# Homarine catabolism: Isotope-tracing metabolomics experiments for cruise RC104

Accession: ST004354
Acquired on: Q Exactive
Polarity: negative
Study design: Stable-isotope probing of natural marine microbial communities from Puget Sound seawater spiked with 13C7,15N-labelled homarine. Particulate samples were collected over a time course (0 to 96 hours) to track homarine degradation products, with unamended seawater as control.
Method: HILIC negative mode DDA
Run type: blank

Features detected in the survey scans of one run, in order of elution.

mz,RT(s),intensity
61.001,1052,1.0e5
61.987,1056,9.0e5
61.017,1061,8.6e4
61.115,1064,8.7e4
61.987,1066,9.7e5
61.001,1068,1.1e5
110.035,1072,1.1e5
131.035,1073,1.1e5
214.080,1075,1.2e5
107.043,1078,8.9e4
171.067,1078,8.6e4
61.000,1084,1.2e5
61.987,1090,9.3e5
214.081,1093,1.4e5
61.987,1099,9.2e5
61.001,1099,1.1e5
214.081,1100,1.3e5
96.959,1112,9.1e5
98.966,1112,1.0e5
131.035,1118,8.6e4
61.987,1120,9.3e5
61.001,1127,1.2e5
214.081,1128,1.3e5
61.017,1129,9.1e4
107.024,1133,1.3e5
66.008,1133,1.0e5
61.001,1141,1.2e5
61.115,1141,9.3e4
107.043,1142,9.2e4
61.000,1147,1.3e5
61.987,1148,8.3e5
94.992,1154,3.1e5
61.987,1156,8.7e5
94.992,1160,2.7e5
61.001,1163,1.2e5
214.081,1168,1.2e5
61.115,1168,1.1e5
214.080,1176,1.2e5
61.987,1177,8.5e5
81.045,1177,2.0e5
66.008,1178,8.8e4
61.017,1181,1.2e5
61.115,1181,9.3e4
131.035,1185,1.4e5
121.051,1185,1.1e5
61.987,1189,9.1e5
214.081,1189,1.3e5
61.001,1199,1.3e5
131.035,1199,9.3e4
61.115,1200,9.8e4
61.001,1206,1.3e5
214.081,1210,1.3e5
61.987,1217,7.6e5
61.001,1226,1.3e5
214.081,1230,1.2e5
75.993,1233,2.7e5
61.987,1237,7.1e5
61.115,1241,9.9e4
61.017,1244,1.1e5
61.001,1245,1.2e5
61.987,1249,7.3e5
214.081,1249,1.3e5
131.035,1250,1.2e5
132.056,1254,3.7e5
61.987,1258,7.0e5
61.115,1258,8.8e4
61.017,1259,8.7e4
61.001,1270,1.5e5
61.017,1271,8.8e4
66.008,1273,1.1e5
61.115,1273,9.8e4
61.000,1274,1.5e5
62.996,1275,1.7e6
61.987,1275,8.1e5
214.081,1277,1.5e5
61.987,1288,7.8e5
132.056,1293,4.7e5
105.045,1293,2.7e5
134.035,1293,2.3e5
131.035,1293,2.3e5
133.051,1293,1.5e5
90.008,1293,9.4e4
61.000,1294,1.4e5
214.081,1303,1.4e5
61.017,1303,9.8e4
75.007,1304,9.8e4
61.000,1305,1.4e5
61.987,1306,7.3e5
61.115,1307,1.1e5
61.017,1308,1.2e5
65.013,1310,2.5e5
214.081,1311,1.4e5
61.987,1314,7.6e5
61.017,1319,1.1e5
214.081,1324,1.2e5
61.001,1329,1.2e5
61.115,1333,8.7e4
61.987,1335,7.2e5
61.017,1335,1.1e5
61.115,1340,8.9e4
214.080,1341,1.3e5
61.017,1341,8.8e4
61.017,1349,1.0e5
61.017,1357,9.6e4
255.233,1362,1.7e5
61.987,1363,6.9e5
61.001,1363,1.5e5
61.001,1366,1.1e5
131.035,1371,1.8e5
83.024,1372,1.2e6
91.029,1372,6.3e5
132.056,1372,4.5e5
82.029,1372,3.0e5
95.024,1372,2.1e5
74.993,1373,2.3e6
76.990,1375,3.4e5
61.995,1377,1.6e6
61.987,1377,6.6e5
94.992,1377,5.6e5
132.056,1382,4.0e5
61.017,1382,1.5e5
75.993,1387,3.8e5
206.952,1387,1.5e5
190.974,1388,2.0e5
61.115,1388,1.1e5
74.993,1391,2.8e6
132.983,1391,8.3e5
76.990,1391,4.7e5
148.961,1391,4.4e5
133.984,1391,2.0e5
90.970,1392,2.6e6
159.067,1392,1.3e5
96.968,1394,2.0e5
61.115,1394,1.1e5
134.981,1397,2.2e5
81.045,1398,3.9e5
131.035,1401,2.2e5
97.039,1403,3.3e5
61.115,1403,1.0e5
107.024,1404,8.4e5
61.001,1406,1.9e5
61.987,1410,6.8e5
94.992,1412,5.3e5
255.233,1415,1.5e5
107.024,1418,9.7e5
61.000,1419,2.0e5
65.997,1422,5.8e5
107.024,1423,1.0e6
61.001,1426,2.3e5
131.035,1429,3.0e5
97.039,1431,9.1e5
143.045,1431,1.2e5
131.035,1432,3.2e5
94.979,1434,7.5e5
83.993,1434,1.2e5
172.976,1434,1.0e5
61.017,1435,2.1e5
100.003,1438,3.6e5
146.071,1438,8.7e4
176.046,1440,1.7e5
162.030,1440,1.5e5
97.039,1443,1.0e6
61.115,1444,2.5e5
156.942,1446,6.0e5
140.964,1449,1.0e6
65.997,1451,1.1e6
123.019,1452,7.1e5
61.017,1452,2.7e5
114.985,1452,1.1e5
142.962,1456,1.4e5
162.030,1457,2.0e5
174.066,1457,9.6e4
153.030,1458,3.0e5
189.958,1459,8.6e4
96.987,1460,1.5e6
192.077,1460,9.1e4
61.115,1461,2.8e5
247.930,1461,1.4e5
118.003,1461,8.7e4
61.001,1462,3.9e5
484.838,1463,1.4e5
165.077,1463,8.8e4
61.115,1464,2.5e5
151.014,1464,9.3e4
82.016,1464,8.6e4
61.001,1465,4.5e5
304.403,1465,1.1e5
96.044,1465,9.6e4
65.997,1466,1.7e6
131.035,1466,3.4e5
109.003,1466,2.0e5
149.054,1466,1.2e5
196.072,1466,1.1e5
184.072,1466,9.1e4
206.057,1466,9.1e4
112.984,1466,8.8e4
169.061,1466,8.8e4
176.057,1467,1.1e5
157.061,1467,1.0e5
114.030,1467,9.5e4
